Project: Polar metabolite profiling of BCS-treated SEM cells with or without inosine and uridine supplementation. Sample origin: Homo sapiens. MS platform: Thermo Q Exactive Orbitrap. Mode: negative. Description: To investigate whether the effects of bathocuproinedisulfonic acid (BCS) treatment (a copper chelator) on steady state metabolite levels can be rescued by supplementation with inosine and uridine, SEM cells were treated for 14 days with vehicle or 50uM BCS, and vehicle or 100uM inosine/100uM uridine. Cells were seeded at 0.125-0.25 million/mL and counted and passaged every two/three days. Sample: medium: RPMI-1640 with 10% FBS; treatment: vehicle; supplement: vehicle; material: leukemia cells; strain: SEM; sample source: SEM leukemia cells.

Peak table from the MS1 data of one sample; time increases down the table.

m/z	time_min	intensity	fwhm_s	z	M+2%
502.877	11.99	2.4e5	8	-	-
317.936	11.99	2.3e5	14	-	-
504.877	11.99	1.8e5	8	-	-
123.988	11.99	1.3e5	20	-	-
95.014	11.99	7.8e4	13	-	-
197.955	12.01	2.0e5	17	-	-
307.031	12.01	1.9e5	15	-	-
201.987	12.01	1.7e5	22	-	-
227.022	12.01	1.6e5	13	-	-
431.047	12.01	1.1e5	8	-	-
433.062	12.01	1.0e5	9	-	-
198.060	12.03	8.7e5	20	-	-
219.969	12.03	7.0e5	24	-	-
87.009	12.03	5.0e5	7	-	-
259.046	12.03	4.5e5	21	-	-
449.057	12.03	2.1e5	18	-	-
242.013	12.03	1.1e5	14	-	-
219.015	12.03	1.0e5	9	-	-
461.057	12.05	6.8e5	17	1	-
251.041	12.05	1.3e5	17	-	-
171.140	12.05	8.9e4	13	-	-
194.929	12.05	7.7e4	12	-	-
479.068	12.07	1.5e5	47	-	-
137.026	12.07	1.1e5	12	-	-
124.003	12.07	9.2e4	11	-	-
402.995	12.07	8.7e4	14	-	-
203.020	12.07	8.7e4	13	-	-
405.067	12.07	5.6e4	9	-	-
249.025	12.09	9.9e4	12	-	-
210.973	12.09	8.7e4	11	-	-
284.267	12.09	8.6e4	15	-	-
233.155	12.09	8.2e4	18	-	-
177.041	12.09	8.2e4	30	-	-
378.048	12.09	6.1e4	9	-	-
172.026	12.11	2.3e5	38	-	-
286.919	12.11	1.5e5	31	-	-
251.962	12.11	1.0e5	13	-	-
467.048	12.11	8.2e4	19	-	-
213.079	12.11	6.8e4	18	-	-
233.031	12.11	6.4e4	31	-	-
154.016	12.13	7.5e5	158	-	-
261.025	12.13	3.8e5	27	-	-
383.046	12.13	3.2e5	23	-	-
219.052	12.13	9.5e4	6	-	-
189.041	12.13	9.0e4	17	-	-
408.059	12.13	5.5e4	15	-	-
393.981	12.13	4.3e4	22	-	-
197.917	12.15	1.7e5	6	-	-
198.018	12.15	1.3e5	12	-	-
154.966	12.15	3.6e4	10	-	-
139.016	12.15	3.6e4	18	-	-
425.038	12.17	1.1e6	10	-	-
390.037	12.17	5.0e5	5	-	-
177.031	12.17	4.6e5	7	-	-
295.885	12.17	4.2e5	32	-	-
265.020	12.17	3.8e5	6	-	-
229.987	12.17	3.7e5	5	-	-
307.989	12.17	3.4e5	5	-	-
297.883	12.17	3.1e5	5	-	-
175.018	12.17	3.0e5	7	-	-
146.047	12.17	3.0e5	6	-	-
375.038	12.17	2.8e5	5	-	-
350.975	12.17	2.4e5	7	-	-
394.992	12.17	2.1e5	7	-	-
263.475	12.17	2.0e5	7	-	-
385.062	12.17	1.9e5	36	-	-
293.015	12.17	1.9e5	20	-	-
351.057	12.17	1.8e5	14	-	-
260.992	12.17	1.6e5	7	-	-
276.987	12.17	1.5e5	6	-	-
175.032	12.17	1.5e5	5	-	-
98.967	12.17	1.4e5	8	-	-
278.999	12.17	1.2e5	10	-	-
139.024	12.17	1.2e5	7	-	-
171.989	12.17	9.6e4	14	-	-
188.983	12.17	8.7e4	31	-	-
78.959	12.17	7.8e4	14	-	-
190.037	12.17	6.9e4	7	-	-
148.995	12.17	6.6e4	204	-	-
365.994	12.17	5.7e4	24	-	-
497.078	12.17	5.2e4	22	-	-
119.036	12.17	5.1e4	50	-	-
161.047	12.17	4.7e4	40	-	-
118.006	12.17	4.7e4	121	-	-
134.026	12.17	4.6e4	6	-	-
341.073	12.19	2.5e5	17	-	-
197.969	12.19	2.2e5	7	-	-
539.069	12.19	1.5e5	13	-	-
297.082	12.19	1.1e5	17	-	-
513.958	12.19	5.7e4	20	-	-
516.965	12.19	5.2e4	22	-	-
124.018	12.19	4.4e4	20	-	-
427.054	12.21	1.3e6	37	1	5
426.057	12.21	3.5e5	33	-	-
297.153	12.21	1.1e5	78	-	-
118.989	12.21	9.6e4	23	-	-
96.960	12.23	1.1e6	106	-	-
437.057	12.23	7.1e4	8	-	-
173.083	12.23	3.0e4	11	-	-
87.009	12.25	6.8e5	16	-	-
